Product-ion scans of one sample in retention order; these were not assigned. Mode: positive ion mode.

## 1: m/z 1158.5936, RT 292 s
    (475.225, 100)
    (475.728, 57)
    (476.225, 69)
    (476.727, 51)
    (477.224, 30)
    (477.725, 12)
    (702.846, 26)
    (703.351, 20)
    (703.848, 35)
    (704.348, 24)

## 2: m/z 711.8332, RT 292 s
    (388.256, 23)
    (424.225, 72)
    (426.224, 37)
    (456.256, 38)
    (483.211, 100)
    (483.716, 39)
    (484.212, 87)
    (510.171, 27)
    (513.177, 37)
    (515.172, 38)

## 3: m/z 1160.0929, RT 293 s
    (475.225, 100)
    (475.727, 69)
    (476.225, 96)
    (476.726, 41)
    (477.225, 30)
    (702.847, 32)
    (703.350, 24)
    (703.849, 46)
    (704.348, 24)
    (704.846, 19)

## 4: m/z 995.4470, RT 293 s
    (432.197, 31)
    (438.172, 53)
    (478.233, 100)
    (480.231, 28)
    (494.201, 41)
    (536.239, 46)
    (538.243, 56)
    (540.204, 96)
    (541.208, 34)
    (542.201, 34)

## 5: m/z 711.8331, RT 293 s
    (424.222, 92)
    (426.225, 33)
    (455.242, 19)
    (456.248, 31)
    (483.213, 100)
    (483.713, 44)
    (484.210, 71)
    (484.712, 48)
    (485.212, 23)
    (510.169, 25)

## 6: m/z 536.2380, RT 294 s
    (285.095, 6)
    (286.107, 7)
    (362.077, 11)
    (438.171, 6)
    (486.200, 14)
    (494.198, 13)
    (506.207, 6)
    (518.227, 23)
    (520.220, 10)
    (536.237, 100)

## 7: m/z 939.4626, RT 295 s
    (478.234, 71)
    (479.237, 37)
    (480.232, 100)
    (481.234, 32)
    (482.236, 5)

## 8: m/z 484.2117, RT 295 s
    (352.104, 3)
    (388.247, 4)
    (424.222, 15)
    (425.225, 6)
    (426.227, 5)
    (456.251, 10)
    (478.139, 3)
    (480.158, 5)
    (481.233, 100)
    (482.236, 34)

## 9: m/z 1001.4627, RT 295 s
    (440.169, 11)
    (478.231, 100)
    (479.234, 31)
    (480.229, 45)
    (481.229, 12)
    (496.198, 8)
    (540.198, 10)
    (542.202, 21)
    (546.218, 14)
    (547.217, 7)

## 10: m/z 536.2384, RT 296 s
    (362.076, 18)
    (363.076, 5)
    (364.074, 11)
    (438.168, 5)
    (486.197, 5)
    (494.200, 15)
    (518.227, 20)
    (519.233, 7)
    (520.224, 6)
    (536.237, 100)

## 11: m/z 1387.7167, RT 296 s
    (475.224, 100)
    (475.725, 61)
    (476.223, 85)
    (476.724, 42)
    (477.224, 30)
    (702.843, 13)
    (703.344, 12)
    (703.844, 16)
    (704.344, 16)
    (704.846, 13)

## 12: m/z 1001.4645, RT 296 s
    (438.171, 8)
    (440.169, 8)
    (478.231, 100)
    (479.235, 28)
    (480.228, 28)
    (481.229, 11)
    (540.201, 14)
    (541.205, 7)
    (542.197, 22)
    (546.215, 11)

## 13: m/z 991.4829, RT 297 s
    (362.074, 43)
    (432.195, 14)
    (438.171, 24)
    (478.231, 29)
    (494.194, 24)
    (518.229, 25)
    (536.235, 100)
    (537.241, 44)
    (538.236, 47)
    (540.201, 54)

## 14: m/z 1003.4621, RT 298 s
    (478.232, 100)
    (479.236, 29)
    (480.229, 40)
    (481.230, 8)
    (482.237, 4)
    (541.209, 4)
    (542.206, 7)
    (543.197, 6)
    (546.219, 11)
    (547.223, 6)

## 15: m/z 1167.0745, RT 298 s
    (424.224, 50)
    (456.251, 100)
    (483.211, 68)
    (483.711, 42)
    (484.206, 55)
    (510.164, 71)
    (710.832, 45)
    (711.334, 50)
    (711.829, 74)
    (712.333, 52)

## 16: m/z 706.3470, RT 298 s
    (424.224, 29)
    (426.222, 18)
    (456.250, 15)
    (475.224, 91)
    (475.726, 62)
    (476.224, 100)
    (476.724, 46)
    (477.224, 35)
    (477.724, 15)
    (704.349, 14)

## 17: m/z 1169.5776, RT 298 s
    (424.224, 88)
    (456.249, 87)
    (483.206, 100)
    (483.705, 82)
    (484.208, 84)
    (510.173, 95)
    (710.831, 71)
    (711.330, 85)
    (712.337, 85)
    (712.836, 70)

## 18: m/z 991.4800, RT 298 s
    (362.075, 26)
    (438.169, 14)
    (478.231, 25)
    (480.227, 11)
    (494.201, 9)
    (518.226, 11)
    (536.238, 100)
    (537.239, 31)
    (538.235, 30)
    (540.202, 31)

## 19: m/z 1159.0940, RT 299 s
    (475.225, 92)
    (475.727, 38)
    (476.225, 74)
    (476.724, 44)
    (702.847, 73)
    (703.348, 62)
    (703.847, 100)
    (704.348, 62)
    (704.848, 43)
    (705.347, 30)

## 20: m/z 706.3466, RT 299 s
    (424.224, 27)
    (432.196, 16)
    (438.171, 22)
    (458.246, 18)
    (475.224, 88)
    (475.727, 45)
    (476.224, 100)
    (476.723, 61)
    (477.224, 36)
    (477.724, 21)

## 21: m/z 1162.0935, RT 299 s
    (475.223, 78)
    (475.725, 58)
    (476.222, 100)
    (476.724, 41)
    (477.224, 25)
    (702.847, 26)
    (703.346, 19)
    (703.844, 37)
    (704.346, 48)
    (704.846, 25)

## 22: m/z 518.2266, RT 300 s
    (131.050, 43)
    (169.023, 24)
    (280.090, 38)
    (339.116, 40)
    (340.114, 100)
    (341.117, 27)
    (356.106, 25)
    (467.225, 23)
    (468.184, 28)
    (518.226, 73)

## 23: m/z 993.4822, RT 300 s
    (362.076, 38)
    (364.077, 13)
    (478.233, 41)
    (479.232, 9)
    (480.232, 14)
    (518.229, 16)
    (536.239, 100)
    (537.241, 39)
    (538.237, 60)
    (539.239, 16)

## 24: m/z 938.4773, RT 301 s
    (263.064, 3)
    (448.208, 2)
    (460.221, 2)
    (478.233, 99)
    (478.321, 2)
    (479.237, 53)
    (480.230, 100)
    (481.233, 30)
    (482.236, 7)
    (483.234, 2)

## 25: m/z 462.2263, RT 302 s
    (165.074, 9)
    (167.026, 11)
    (171.035, 13)
    (172.045, 15)
    (188.067, 15)
    (208.054, 9)
    (427.223, 19)
    (428.236, 22)
    (460.222, 100)
    (462.225, 33)

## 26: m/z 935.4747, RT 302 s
    (227.094, 5)
    (228.097, 6)
    (263.067, 12)
    (462.228, 5)
    (478.234, 100)
    (479.237, 38)
    (480.233, 43)
    (480.327, 4)
    (481.235, 17)
    (482.238, 5)

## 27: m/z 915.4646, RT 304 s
    (292.069, 5)
    (460.223, 100)
    (461.227, 28)
    (462.223, 27)
    (463.222, 8)
    (464.232, 6)
    (478.233, 52)
    (479.240, 15)
    (480.228, 31)
    (520.247, 5)

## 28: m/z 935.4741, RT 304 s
    (227.089, 6)
    (228.098, 10)
    (263.068, 14)
    (304.075, 7)
    (430.215, 7)
    (460.225, 12)
    (478.234, 100)
    (479.238, 37)
    (480.231, 46)
    (481.238, 14)

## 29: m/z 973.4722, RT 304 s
    (460.221, 17)
    (462.217, 12)
    (478.234, 26)
    (479.232, 17)
    (518.228, 100)
    (519.229, 51)
    (520.232, 50)
    (521.233, 18)
    (536.237, 40)
    (538.231, 19)

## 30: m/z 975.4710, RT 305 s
    (460.218, 13)
    (461.226, 7)
    (478.230, 23)
    (480.232, 20)
    (518.229, 100)
    (519.233, 26)
    (520.232, 31)
    (521.228, 11)
    (536.239, 28)
    (538.235, 10)

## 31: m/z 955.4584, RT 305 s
    (250.148, 4)
    (460.225, 33)
    (461.221, 7)
    (462.217, 8)
    (462.242, 8)
    (518.229, 100)
    (519.233, 33)
    (520.234, 26)
    (521.230, 6)
    (522.238, 12)

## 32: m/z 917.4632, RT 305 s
    (460.222, 100)
    (461.225, 32)
    (462.220, 30)
    (463.224, 15)
    (464.231, 10)
    (478.233, 80)
    (479.236, 20)
    (480.228, 30)
    (481.231, 10)
    (518.226, 6)

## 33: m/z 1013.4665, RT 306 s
    (195.103, 5)
    (292.698, 5)
    (296.031, 5)
    (494.213, 5)
    (518.140, 5)
    (518.228, 100)
    (519.230, 48)
    (520.233, 36)
    (521.243, 8)
    (521.255, 10)

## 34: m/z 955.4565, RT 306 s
    (460.221, 31)
    (461.225, 9)
    (462.227, 13)
    (463.220, 4)
    (464.233, 3)
    (518.228, 100)
    (519.232, 32)
    (520.232, 39)
    (521.229, 10)
    (522.237, 8)

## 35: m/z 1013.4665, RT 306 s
    (431.929, 3)
    (458.212, 5)
    (478.239, 4)
    (518.228, 100)
    (518.624, 3)
    (519.233, 36)
    (520.234, 48)
    (521.230, 26)
    (522.243, 5)
    (912.294, 3)

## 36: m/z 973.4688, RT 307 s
    (460.223, 14)
    (478.232, 24)
    (480.230, 8)
    (518.230, 100)
    (519.230, 22)
    (520.230, 46)
    (521.239, 8)
    (536.237, 21)
    (537.237, 8)
    (538.236, 11)

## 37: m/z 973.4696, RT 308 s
    (478.232, 26)
    (479.240, 9)
    (480.230, 8)
    (518.229, 100)
    (519.232, 18)
    (520.230, 37)
    (521.232, 8)
    (536.237, 9)
    (538.246, 5)
    (539.227, 6)

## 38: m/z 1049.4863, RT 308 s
    (226.086, 9)
    (261.052, 12)
    (321.073, 10)
    (362.076, 15)
    (518.225, 25)
    (519.233, 8)
    (520.233, 11)
    (536.239, 100)
    (537.242, 32)
    (538.235, 37)

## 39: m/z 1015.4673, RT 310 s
    (472.216, 2)
    (487.211, 2)
    (506.223, 2)
    (518.228, 100)
    (519.233, 32)
    (520.230, 59)
    (521.233, 17)
    (521.938, 2)
    (522.237, 4)
    (536.241, 2)

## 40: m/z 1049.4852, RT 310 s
    (261.053, 8)
    (285.097, 7)
    (286.104, 7)
    (362.078, 11)
    (363.078, 6)
    (518.228, 20)
    (520.224, 8)
    (536.238, 100)
    (537.242, 36)
    (538.235, 45)

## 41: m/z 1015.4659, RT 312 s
    (518.228, 100)
    (519.231, 28)
    (520.227, 47)
    (521.235, 9)
    (522.237, 6)
    (523.240, 2)

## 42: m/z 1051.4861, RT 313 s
    (261.051, 14)
    (263.048, 12)
    (286.108, 16)
    (486.201, 14)
    (518.227, 23)
    (520.228, 20)
    (536.237, 100)
    (537.238, 26)
    (538.237, 66)
    (539.231, 16)

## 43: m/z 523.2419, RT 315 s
    (202.927, 8)
    (271.856, 8)
    (429.182, 8)
    (454.302, 8)
    (460.935, 8)
    (488.197, 10)
    (520.237, 100)
    (520.336, 8)
    (521.232, 66)
    (523.248, 30)

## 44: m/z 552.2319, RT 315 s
    (302.098, 6)
    (337.070, 13)
    (378.070, 8)
    (502.192, 6)
    (504.212, 4)
    (534.226, 9)
    (535.224, 4)
    (536.221, 4)
    (550.195, 10)
    (552.232, 100)

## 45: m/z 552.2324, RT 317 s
    (241.072, 10)
    (242.077, 11)
    (251.029, 9)
    (302.100, 14)
    (378.076, 16)
    (488.222, 7)
    (502.205, 7)
    (534.226, 15)
    (550.195, 21)
    (552.232, 100)

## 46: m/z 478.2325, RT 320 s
    (304.070, 10)
    (305.074, 3)
    (306.068, 6)
    (426.259, 2)
    (446.208, 2)
    (460.223, 3)
    (461.225, 2)
    (462.218, 2)
    (476.208, 4)
    (478.233, 100)

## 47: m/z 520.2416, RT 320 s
    (287.980, 7)
    (314.097, 8)
    (395.096, 6)
    (442.155, 8)
    (460.218, 8)
    (462.213, 7)
    (489.203, 9)
    (504.226, 9)
    (518.226, 65)
    (520.243, 100)

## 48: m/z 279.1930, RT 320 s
    (93.072, 5)
    (95.085, 5)
    (109.097, 5)
    (131.083, 10)
    (136.128, 6)
    (160.117, 5)
    (168.947, 5)
    (205.167, 6)
    (217.110, 6)
    (279.194, 100)

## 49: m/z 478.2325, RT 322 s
    (304.070, 38)
    (305.076, 6)
    (306.068, 9)
    (318.087, 7)
    (346.107, 4)
    (428.191, 6)
    (429.188, 5)
    (431.210, 5)
    (476.205, 5)
    (478.232, 100)

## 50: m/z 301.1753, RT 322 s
    (70.890, 4)
    (131.083, 4)
    (177.106, 5)
    (179.037, 5)
    (238.064, 5)
    (240.885, 5)
    (248.155, 5)
    (250.941, 4)
    (260.077, 5)
    (301.173, 100)

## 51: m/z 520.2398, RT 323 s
    (135.080, 7)
    (202.094, 4)
    (263.126, 5)
    (281.095, 7)
    (295.166, 5)
    (424.245, 8)
    (460.221, 15)
    (486.190, 7)
    (518.227, 65)
    (520.240, 100)

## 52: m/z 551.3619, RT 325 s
    (251.132, 3)
    (263.132, 46)
    (264.134, 10)
    (281.141, 13)
    (295.158, 80)
    (296.160, 8)
    (299.152, 5)
    (313.169, 28)
    (314.170, 3)
    (551.362, 100)

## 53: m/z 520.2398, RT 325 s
    (112.118, 4)
    (131.054, 5)
    (204.020, 7)
    (341.120, 8)
    (394.103, 5)
    (460.218, 17)
    (461.228, 5)
    (498.535, 5)
    (518.225, 46)
    (520.239, 100)

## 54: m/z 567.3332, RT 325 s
    (166.039, 15)
    (279.104, 79)
    (280.108, 15)
    (297.112, 36)
    (311.128, 32)
    (342.153, 29)
    (535.306, 52)
    (536.303, 15)
    (565.331, 18)
    (567.333, 100)

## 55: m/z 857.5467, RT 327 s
    (166.106, 13)
    (301.174, 100)
    (302.178, 24)
    (399.173, 9)
    (573.349, 26)
    (579.363, 19)
    (580.366, 11)
    (853.535, 12)
    (855.402, 9)
    (857.548, 47)

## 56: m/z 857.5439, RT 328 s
    (75.024, 10)
    (301.174, 100)
    (302.174, 33)
    (303.189, 9)
    (404.240, 9)
    (478.237, 14)
    (520.241, 11)
    (579.362, 17)
    (851.512, 11)
    (857.549, 46)

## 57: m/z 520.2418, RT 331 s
    (274.115, 3)
    (291.148, 3)
    (417.114, 3)
    (438.239, 3)
    (441.303, 4)
    (479.834, 3)
    (485.803, 3)
    (489.486, 5)
    (518.230, 29)
    (520.244, 100)

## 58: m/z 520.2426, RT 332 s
    (138.058, 6)
    (159.117, 5)
    (161.129, 6)
    (248.184, 5)
    (287.967, 6)
    (291.174, 6)
    (342.154, 6)
    (370.831, 5)
    (518.221, 40)
    (520.241, 100)

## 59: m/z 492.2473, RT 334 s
    (171.062, 7)
    (178.083, 10)
    (179.136, 5)
    (210.106, 7)
    (290.947, 5)
    (346.878, 5)
    (354.927, 6)
    (473.207, 7)
    (490.241, 22)
    (492.247, 100)

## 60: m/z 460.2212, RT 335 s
    (162.141, 4)
    (203.043, 4)
    (330.085, 4)
    (387.145, 5)
    (404.355, 5)
    (426.218, 15)
    (427.231, 6)
    (428.194, 5)
    (458.256, 8)
    (460.221, 100)

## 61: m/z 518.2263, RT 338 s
    (129.059, 5)
    (137.056, 5)
    (383.890, 5)
    (404.087, 8)
    (440.248, 5)
    (451.541, 6)
    (452.845, 5)
    (482.421, 8)
    (486.194, 5)
    (518.230, 100)

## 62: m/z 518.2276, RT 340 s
    (156.942, 2)
    (162.047, 2)
    (243.081, 2)
    (260.954, 2)
    (377.061, 2)
    (404.084, 5)
    (439.251, 2)
    (464.506, 3)
    (504.275, 2)
    (518.228, 100)

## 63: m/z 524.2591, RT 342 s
    (170.053, 10)
    (291.055, 11)
    (330.934, 9)
    (380.113, 10)
    (436.935, 9)
    (467.152, 16)
    (504.247, 16)
    (521.232, 33)
    (522.256, 100)
    (524.255, 21)

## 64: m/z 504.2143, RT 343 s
    (242.116, 5)
    (300.071, 5)
    (360.096, 7)
    (364.873, 9)
    (371.152, 6)
    (418.895, 5)
    (451.266, 5)
    (501.278, 8)
    (502.224, 8)
    (504.210, 100)

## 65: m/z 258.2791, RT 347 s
    (97.101, 4)
    (137.099, 5)
    (189.166, 9)
    (214.213, 4)
    (214.921, 5)
    (216.120, 4)
    (239.157, 4)
    (256.264, 6)
    (256.299, 33)
    (258.279, 100)

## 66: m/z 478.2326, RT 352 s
    (291.221, 3)
    (303.913, 3)
    (370.160, 3)
    (399.193, 3)
    (413.268, 3)
    (442.749, 3)
    (445.757, 3)
    (475.235, 4)
    (476.247, 9)
    (478.232, 100)

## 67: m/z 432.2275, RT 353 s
    (429.319, 1)
    (432.228, 100)

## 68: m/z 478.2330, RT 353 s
    (142.976, 7)
    (332.180, 7)
    (335.934, 7)
    (339.152, 6)
    (387.392, 7)
    (402.744, 7)
    (475.244, 7)
    (476.255, 9)
    (476.285, 8)
    (478.231, 100)

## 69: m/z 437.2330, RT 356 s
    (273.956, 4)
    (301.182, 4)
    (381.406, 3)
    (406.218, 3)
    (406.495, 4)
    (420.211, 3)
    (434.223, 100)
    (435.229, 55)
    (435.392, 4)
    (437.234, 11)

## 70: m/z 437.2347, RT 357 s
    (147.055, 3)
    (185.039, 3)
    (199.165, 3)
    (264.927, 3)
    (376.084, 3)
    (433.225, 5)
    (434.152, 4)
    (434.223, 100)
    (435.225, 55)
    (437.234, 4)

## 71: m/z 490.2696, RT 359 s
    (220.942, 1)
    (338.860, 1)
    (406.172, 1)
    (444.809, 1)
    (450.480, 1)
    (453.116, 1)
    (454.305, 1)
    (471.279, 1)
    (488.263, 1)
    (490.271, 100)

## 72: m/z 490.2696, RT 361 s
    (488.258, 1)
    (490.271, 100)

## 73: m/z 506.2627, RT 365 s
    (147.077, 1)
    (193.103, 1)
    (193.125, 1)
    (210.113, 2)
    (232.903, 1)
    (410.276, 1)
    (481.910, 1)
    (503.238, 1)
    (504.243, 5)
    (506.263, 100)

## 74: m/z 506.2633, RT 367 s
    (123.070, 1)
    (164.105, 1)
    (233.739, 1)
    (377.226, 1)
    (434.231, 1)
    (441.272, 1)
    (503.245, 1)
    (503.348, 1)
    (504.247, 3)
    (506.265, 100)

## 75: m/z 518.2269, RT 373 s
    (189.093, 5)
    (194.090, 5)
    (235.108, 6)
    (391.202, 6)
    (421.197, 8)
    (474.248, 6)
    (484.024, 6)
    (484.255, 7)
    (516.296, 6)
    (518.229, 100)

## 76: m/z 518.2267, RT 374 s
    (169.043, 4)
    (179.115, 4)
    (243.053, 5)
    (261.209, 3)
    (462.284, 3)
    (492.356, 4)
    (498.243, 5)
    (515.240, 4)
    (515.299, 4)
    (518.229, 100)

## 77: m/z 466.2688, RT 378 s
    (146.058, 10)
    (277.185, 9)
    (365.135, 10)
    (406.170, 13)
    (463.247, 13)
    (463.296, 28)
    (463.846, 11)
    (464.235, 33)
    (464.305, 10)
    (466.268, 100)

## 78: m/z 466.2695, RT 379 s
    (117.078, 8)
    (152.111, 8)
    (199.053, 11)
    (205.162, 8)
    (230.093, 15)
    (326.161, 14)
    (436.264, 17)
    (463.299, 26)
    (464.301, 9)
    (466.270, 100)

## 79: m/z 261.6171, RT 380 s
    (113.066, 27)
    (133.078, 28)
    (171.990, 28)
    (179.964, 34)
    (186.099, 31)
    (221.110, 33)
    (238.215, 28)
    (240.103, 30)
    (253.118, 30)
    (259.283, 100)

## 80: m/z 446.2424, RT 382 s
    (156.950, 4)
    (157.040, 4)
    (168.053, 3)
    (211.056, 5)
    (266.153, 4)
    (275.107, 4)
    (394.245, 6)
    (426.272, 5)
    (443.285, 5)
    (446.241, 100)

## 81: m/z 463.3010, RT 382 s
    (111.044, 15)
    (187.091, 7)
    (238.117, 8)
    (263.110, 7)
    (300.919, 8)
    (314.799, 7)
    (333.720, 8)
    (366.360, 7)
    (379.206, 7)
    (463.301, 100)

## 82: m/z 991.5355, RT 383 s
    (215.088, 3)
    (300.930, 3)
    (446.226, 3)
    (504.247, 91)
    (505.252, 49)
    (506.250, 100)
    (507.252, 45)
    (508.254, 22)
    (509.261, 5)
    (510.269, 4)

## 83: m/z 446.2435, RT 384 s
    (149.065, 1)
    (151.098, 1)
    (170.056, 1)
    (212.069, 1)
    (335.249, 1)
    (394.246, 1)
    (446.243, 100)

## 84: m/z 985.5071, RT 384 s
    (504.249, 100)
    (505.251, 27)
    (506.246, 30)
    (507.249, 6)

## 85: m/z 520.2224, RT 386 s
    (120.079, 6)
    (130.087, 7)
    (161.061, 7)
    (307.103, 6)
    (381.670, 7)
    (407.193, 6)
    (475.187, 7)
    (512.207, 6)
    (517.370, 11)
    (520.220, 100)

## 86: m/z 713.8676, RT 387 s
    (460.194, 31)
    (472.238, 99)
    (472.740, 37)
    (473.237, 75)
    (473.739, 62)
    (474.240, 32)
    (501.239, 87)
    (501.742, 56)
    (502.240, 100)
    (502.742, 42)

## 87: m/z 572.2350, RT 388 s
    (146.118, 6)
    (444.234, 7)
    (445.232, 5)
    (462.189, 6)
    (504.250, 100)
    (505.251, 28)
    (506.247, 21)
    (506.401, 4)
    (507.254, 9)
    (508.238, 6)

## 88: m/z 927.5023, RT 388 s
    (446.242, 31)
    (447.246, 6)
    (448.242, 11)
    (449.237, 2)
    (504.248, 100)
    (505.251, 30)
    (506.246, 37)
    (507.250, 7)
    (508.254, 1)

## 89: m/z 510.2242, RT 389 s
    (149.077, 3)
    (191.007, 4)
    (342.158, 5)
    (447.230, 7)
    (479.962, 4)
    (506.242, 11)
    (507.249, 100)
    (507.328, 26)
    (508.258, 80)
    (508.330, 11)

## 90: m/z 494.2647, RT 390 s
    (163.075, 4)
    (172.050, 4)
    (187.113, 4)
    (225.028, 4)
    (288.924, 4)
    (419.204, 4)
    (466.242, 10)
    (491.270, 8)
    (492.264, 5)
    (494.263, 100)

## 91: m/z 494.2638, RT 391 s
    (191.106, 1)
    (201.026, 1)
    (243.143, 1)
    (288.924, 3)
    (458.286, 1)
    (463.278, 1)
    (466.235, 4)
    (491.273, 4)
    (492.270, 8)
    (494.265, 100)

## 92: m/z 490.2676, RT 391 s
    (128.952, 9)
    (184.052, 10)
    (220.936, 10)
    (263.142, 10)
    (288.920, 19)
    (376.899, 10)
    (413.880, 11)
    (473.273, 10)
    (488.253, 29)
    (490.270, 100)

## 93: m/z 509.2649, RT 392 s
    (153.035, 9)
    (208.189, 9)
    (254.888, 8)
    (375.201, 8)
    (488.253, 9)
    (506.251, 100)
    (507.253, 79)
    (507.330, 48)
    (507.435, 11)
    (509.268, 17)

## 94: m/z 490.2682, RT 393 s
    (181.097, 5)
    (218.076, 5)
    (229.101, 6)
    (351.161, 5)
    (454.298, 5)
    (458.287, 5)
    (472.475, 6)
    (488.259, 5)
    (488.352, 6)
    (490.269, 100)

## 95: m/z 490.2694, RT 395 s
    (95.043, 5)
    (180.080, 5)
    (210.126, 5)
    (288.921, 6)
    (313.093, 5)
    (414.377, 6)
    (436.278, 8)
    (487.355, 6)
    (488.267, 8)
    (490.269, 100)

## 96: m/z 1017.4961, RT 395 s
    (520.243, 100)
    (521.246, 31)
    (522.241, 31)
    (523.243, 7)
    (524.247, 2)

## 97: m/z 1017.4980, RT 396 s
    (520.242, 100)
    (521.247, 29)
    (522.241, 36)
    (523.242, 8)
    (524.245, 3)

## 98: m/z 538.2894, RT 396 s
    (428.273, 5)
    (436.258, 27)
    (437.260, 11)
    (438.255, 17)
    (439.272, 6)
    (502.311, 6)
    (504.250, 6)
    (536.218, 26)
    (536.275, 7)
    (538.289, 100)

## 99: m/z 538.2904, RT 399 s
    (401.283, 1)
    (436.258, 11)
    (437.260, 3)
    (438.251, 3)
    (439.261, 1)
    (464.259, 2)
    (502.312, 2)
    (536.215, 3)
    (536.270, 3)
    (538.290, 100)

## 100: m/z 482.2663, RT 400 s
    (131.047, 19)
    (226.063, 26)
    (390.220, 30)
    (408.230, 20)
    (450.240, 100)
    (451.245, 58)
    (452.234, 41)
    (479.238, 27)
    (480.231, 53)
    (482.262, 29)

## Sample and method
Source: Cyanobacteria
Instrument: maXis
Study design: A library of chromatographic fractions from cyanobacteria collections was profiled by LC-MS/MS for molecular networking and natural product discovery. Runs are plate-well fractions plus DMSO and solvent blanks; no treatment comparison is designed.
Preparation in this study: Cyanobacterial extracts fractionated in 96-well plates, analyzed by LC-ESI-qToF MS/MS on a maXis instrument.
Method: LC-ESI-qToF MS/MS, maXis
Project: Cyanobacteria
MassIVE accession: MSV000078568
